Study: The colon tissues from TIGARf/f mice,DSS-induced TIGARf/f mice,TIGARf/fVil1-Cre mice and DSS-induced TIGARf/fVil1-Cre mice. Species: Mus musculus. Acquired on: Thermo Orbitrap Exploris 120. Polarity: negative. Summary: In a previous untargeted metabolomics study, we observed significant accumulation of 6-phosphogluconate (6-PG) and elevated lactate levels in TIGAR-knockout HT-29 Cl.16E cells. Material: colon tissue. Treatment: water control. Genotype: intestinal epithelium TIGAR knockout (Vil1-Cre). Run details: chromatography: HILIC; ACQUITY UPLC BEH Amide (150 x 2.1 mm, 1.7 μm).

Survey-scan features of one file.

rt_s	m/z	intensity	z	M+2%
541	89.0246	2.5e5	-	-
542	89.0244	2.6e5	-	-
542	101.0244	1.8e5	-	-
543	89.0244	2.7e5	-	-
543	83.0251	1.7e5	-	-
544	78.9590	4.5e5	-	-
544	145.0983	2.0e5	1	-
546	89.0245	2.4e5	-	-
546	94.9806	1.5e5	-	-
548	143.9915	3.8e5	-	-
549	101.0244	1.7e5	-	-
550	89.0244	2.6e5	-	-
551	78.9590	4.0e5	-	-
552	78.9590	4.0e5	-	-
554	78.9590	3.8e5	-	-
555	143.9915	3.9e5	-	-
555	96.9696	3.6e5	-	-
556	78.9590	3.8e5	-	-
556	116.9286	3.5e5	-	-
556	119.9470	1.3e5	-	-
557	78.9591	3.7e5	-	-
557	78.9590	3.7e5	-	-
559	143.9915	4.1e5	1	-
559	89.0243	2.5e5	-	-
559	78.9591	3.8e5	-	-
559	89.0244	2.6e5	-	-
561	78.9590	3.5e5	-	-
561	89.0244	2.7e5	-	-
561	120.0316	3.2e5	-	-
563	89.0244	2.7e5	-	-
565	78.9590	3.5e5	-	-
565	94.9806	1.7e5	-	-
566	89.0244	2.4e5	-	-
567	89.0244	2.5e5	-	-
568	143.9915	4.1e5	-	-
568	201.0255	5.6e5	-	-
569	83.0251	1.6e5	-	-
570	119.9470	1.4e5	-	-
570	143.9915	4.3e5	-	-
572	78.9590	3.3e5	-	-
572	116.9286	3.6e5	-	-
573	94.9806	1.6e5	-	-
574	78.9590	3.4e5	-	-
574	143.9915	4.4e5	-	-
575	89.0244	2.5e5	-	-
575	96.9696	3.9e5	-	-
576	83.0251	1.7e5	-	-
576	78.9590	3.2e5	-	-
578	143.9915	4.2e5	-	-
579	89.0244	2.7e5	-	-
580	94.9806	1.5e5	-	-
580	143.9915	4.6e5	-	-
580	78.9590	3.3e5	-	-
581	96.9696	3.9e5	-	-
581	94.9806	1.6e5	-	-
582	83.0251	1.7e5	-	-
583	143.9914	4.4e5	-	-
584	89.0244	2.5e5	1	-
584	94.9806	1.6e5	-	-
585	143.9914	4.3e5	-	-
586	143.9914	4.4e5	-	-
586	78.9590	3.3e5	-	-
587	83.0251	1.6e5	-	-
587	143.9915	4.6e5	-	-
588	94.9806	1.7e5	-	-
589	143.9915	4.6e5	-	-
590	96.9696	4.0e5	-	-
590	94.9806	1.8e5	-	-
591	78.9590	3.0e5	-	-
592	83.0251	1.6e5	-	-
593	143.9915	4.6e5	-	-
593	78.9590	3.2e5	-	-
597	85.0043	5.6e5	-	-
599	93.0207	1.8e5	-	-
599	116.9286	3.6e5	-	-
599	78.9590	3.0e5	-	-
599	94.9806	1.8e5	-	-
601	116.9288	3.2e5	-	-
601	143.9915	4.7e5	-	-
602	83.0251	1.6e5	-	-
602	96.9696	4.0e5	-	-
603	143.9914	4.6e5	-	-
603	89.0244	2.7e5	-	-
603	94.9806	1.6e5	-	-
604	143.9915	4.6e5	-	-
606	96.9696	3.9e5	-	-
606	89.0244	2.5e5	-	-
607	83.0251	1.7e5	-	-
608	143.9915	4.7e5	-	-
608	89.0244	2.6e5	-	-
610	85.0043	4.6e5	-	-
610	94.9806	1.7e5	-	-
610	78.9591	2.8e5	-	-
611	94.9806	1.7e5	-	-
612	143.9915	4.5e5	-	-
612	78.9590	2.9e5	-	-
612	89.0244	2.5e5	-	-
613	143.9915	4.7e5	-	-
613	96.9696	4.1e5	-	-
614	78.9591	3.0e5	-	-
